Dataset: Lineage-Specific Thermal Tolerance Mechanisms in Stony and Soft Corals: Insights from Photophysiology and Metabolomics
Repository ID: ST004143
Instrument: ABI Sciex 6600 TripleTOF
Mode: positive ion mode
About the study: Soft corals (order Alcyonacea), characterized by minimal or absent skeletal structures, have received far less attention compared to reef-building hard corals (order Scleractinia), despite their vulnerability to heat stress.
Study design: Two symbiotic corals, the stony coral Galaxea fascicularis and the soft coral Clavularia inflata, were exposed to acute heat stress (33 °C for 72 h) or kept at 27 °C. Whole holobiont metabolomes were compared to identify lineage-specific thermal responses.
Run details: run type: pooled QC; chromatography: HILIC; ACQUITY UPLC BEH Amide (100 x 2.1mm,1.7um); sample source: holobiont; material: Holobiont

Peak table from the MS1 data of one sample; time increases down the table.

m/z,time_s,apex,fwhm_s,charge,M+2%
806.593,132,6.8e6,3,1,-
717.586,132,5.9e6,13,-,-
368.425,132,5.5e6,3,-,-
831.557,132,5.1e6,3,-,-
407.375,132,4.0e6,3,-,-
508.292,132,3.4e6,15,-,-
664.518,132,3.1e6,5,1,-
130.159,132,2.9e6,6,-,-
682.529,132,2.1e6,4,-,-
745.619,132,1.7e6,18,-,-
198.124,132,1.7e6,5,-,-
455.367,132,1.1e6,3,-,-
480.161,132,9.7e5,8,-,-
804.578,133,7.2e6,3,1,-
174.022,133,6.9e6,5,-,-
554.334,133,6.7e6,18,-,-
518.493,133,4.0e6,4,1,-
629.225,133,4.0e6,3,-,-
750.567,133,2.4e6,9,1,-
754.600,133,2.4e6,13,-,-
155.082,133,1.9e6,9,-,-
840.649,133,1.5e6,11,-,-
736.644,133,1.1e6,5,-,-
690.566,134,7.9e6,11,1,-
785.614,134,6.7e6,4,1,-
714.567,134,5.8e6,11,-,-
304.300,134,5.4e6,3,-,-
88.956,134,4.4e6,15,-,-
559.349,134,2.0e6,20,-,-
489.345,134,1.6e6,3,-,-
216.124,134,1.2e6,3,-,-
532.302,134,1.0e7,3,-,-
665.555,134,8.0e6,12,-,-
955.542,134,6.2e6,5,1,42
744.616,134,3.4e6,13,-,-
390.358,134,2.3e6,8,-,-
724.551,134,1.9e6,7,-,-
797.589,134,1.6e6,7,-,-
758.592,135,1.0e7,4,1,-
760.608,135,6.5e6,4,1,-
756.577,135,5.9e6,4,1,-
461.177,135,3.6e6,24,-,-
584.562,135,3.1e6,4,-,-
216.087,135,1.9e6,39,-,-
710.536,135,1.7e6,7,-,-
140.082,135,1.7e6,9,-,-
787.590,135,1.4e6,3,-,-
565.262,135,1.3e6,6,-,-
224.093,135,9.9e5,7,-,-
726.567,136,8.5e6,9,1,-
712.551,136,4.8e6,8,1,-
194.081,136,3.7e6,23,-,-
550.410,136,2.3e6,3,-,-
504.377,136,1.9e6,6,-,-
663.539,136,1.8e6,11,-,-
74.063,136,1.3e6,11,-,-
391.278,136,1.2e6,5,-,-
764.602,136,1.2e6,9,-,-
208.097,136,1.1e6,5,-,-
730.562,136,1.4e7,3,1,-
732.577,136,1.3e7,5,1,-
759.559,136,5.4e6,4,1,-
548.395,136,4.3e6,5,1,-
546.379,136,3.9e6,5,-,-
764.640,136,3.2e6,5,1,-
450.187,136,1.9e6,15,-,-
423.176,136,1.6e6,14,-,-
540.318,136,1.3e6,8,-,-
671.593,136,1.3e6,11,-,-
74.399,136,1.2e6,11,-,-
522.379,137,1.1e7,5,1,-
554.235,137,6.0e6,3,-,-
734.591,137,4.9e6,4,1,-
333.129,137,2.0e6,9,-,-
468.380,137,1.8e6,13,-,-
572.245,137,1.7e6,10,-,-
696.520,137,1.6e6,5,-,-
72.841,137,1.5e6,11,-,-
262.238,137,1.4e6,15,-,-
441.369,137,1.4e6,5,-,-
97.067,138,3.4e6,5,-,-
524.395,138,3.3e6,5,-,-
686.536,138,3.1e6,9,-,-
900.550,138,2.9e6,3,-,-
362.326,138,2.0e6,9,-,-
182.190,138,1.8e6,3,-,-
688.492,138,1.8e6,7,-,-
634.505,138,1.4e6,8,-,-
473.196,138,1.0e6,5,-,-
708.577,138,8.2e6,5,1,-
706.561,138,5.7e6,4,1,-
520.363,138,5.3e6,4,1,-
704.545,138,2.7e6,3,-,-
313.274,138,1.3e6,5,-,-
96.956,139,1.5e7,3,-,-
97.068,139,8.7e6,3,-,-
710.592,139,5.6e6,5,1,-
71.173,139,3.1e6,5,-,-
96.955,139,3.1e6,4,-,-
259.129,139,2.9e6,9,-,-
97.179,139,2.5e6,3,-,-
672.521,139,1.5e6,9,-,-
889.603,139,1.5e6,5,-,-
910.713,140,6.4e6,5,1,22
88.625,140,5.9e6,11,-,-
226.108,140,4.4e6,25,-,-
684.520,140,1.9e6,8,-,-
86.956,140,1.9e6,16,-,-
657.578,140,1.8e6,9,-,-
643.561,140,1.5e6,6,-,-
363.216,140,1.4e6,14,-,-
747.596,140,1.4e6,8,-,-
739.627,140,1.1e6,5,-,-
640.587,140,1.1e6,5,-,-
698.535,140,8.8e6,7,1,-
498.379,140,7.6e6,5,1,-
682.562,140,5.9e6,4,1,-
637.525,140,4.8e6,11,-,-
684.574,140,4.2e6,3,1,-
830.568,140,2.4e6,5,1,-
555.337,140,2.4e6,19,-,-
451.259,140,2.1e6,3,-,-
154.061,140,1.9e6,36,-,-
822.634,140,1.8e6,3,-,-
778.651,140,1.5e6,6,-,-
71.284,140,1.3e6,11,-,-
810.638,141,1.4e7,5,1,-
834.577,141,3.5e6,5,-,-
824.652,141,3.4e6,5,-,-
85.399,141,2.6e6,11,-,-
87.068,141,2.2e6,3,-,-
623.507,141,2.2e6,12,-,-
189.088,141,1.0e6,5,-,-
612.551,141,9.6e5,5,-,-
474.379,142,8.6e6,4,1,-
88.512,142,5.6e6,5,-,-
88.737,142,4.5e6,5,-,-
825.656,142,3.4e6,3,-,-
797.721,142,2.7e6,3,-,-
797.547,142,2.4e6,3,-,-
242.284,142,2.0e6,16,-,-
838.622,142,1.9e6,6,-,-
629.545,142,1.5e6,9,-,-
165.088,142,1.4e6,11,-,-
86.957,142,8.1e6,5,-,-
494.347,142,7.9e6,4,1,-
804.585,142,7.5e6,4,1,-
656.545,142,6.4e6,3,1,-
806.565,142,5.5e6,4,1,-
472.363,142,4.8e6,8,-,-
792.588,142,4.0e6,7,-,-
85.510,142,3.8e6,3,-,-
808.580,142,3.8e6,5,1,-
904.592,142,3.8e6,5,1,-
87.068,142,3.7e6,3,-,-
793.591,142,3.4e6,5,-,-
827.624,142,3.2e6,3,-,-
88.290,142,1.9e6,5,-,-
750.621,142,1.8e6,10,-,-
822.585,143,1.6e7,5,1,-
824.601,143,1.4e7,4,1,-
808.622,143,1.2e7,5,1,-
752.557,143,1.2e7,7,1,27
780.589,143,9.1e6,6,1,-
814.624,143,5.6e6,4,1,-
89.179,143,4.7e6,3,-,-
611.540,143,2.0e6,7,-,-
361.274,143,1.9e6,7,-,-
637.498,143,1.8e6,5,-,-
460.363,143,1.5e6,5,-,-
98.060,143,1.2e6,9,-,-
85.399,144,9.1e6,5,-,-
455.384,144,8.4e6,5,1,-
790.573,144,8.2e6,5,1,-
160.112,144,6.9e6,3,-,-
798.589,144,5.0e6,5,1,-
625.345,144,4.0e6,5,1,-
738.542,144,1.9e6,4,-,-
763.513,144,1.9e6,3,-,-
284.295,144,1.7e6,16,-,-
375.260,144,1.7e6,3,-,-
464.385,144,1.3e6,4,-,-
89.066,144,5.8e6,3,-,-
817.598,144,4.1e6,6,-,-
780.552,144,2.8e6,5,1,-
636.496,144,2.6e6,6,-,-
391.278,144,1.4e6,7,-,-
786.588,145,9.6e6,4,1,28
88.954,145,8.3e6,5,-,-
576.389,145,6.0e6,3,1,-
790.617,145,2.2e6,5,-,-
88.112,145,2.0e6,22,-,-
347.145,145,1.8e6,5,-,-
126.066,145,1.6e6,7,-,-
200.153,145,1.4e6,3,-,-
776.601,146,1.4e7,4,1,-
826.593,146,1.2e7,5,1,-
286.310,146,9.6e6,3,-,-
446.347,146,8.9e6,6,1,-
468.379,146,5.5e6,3,-,-
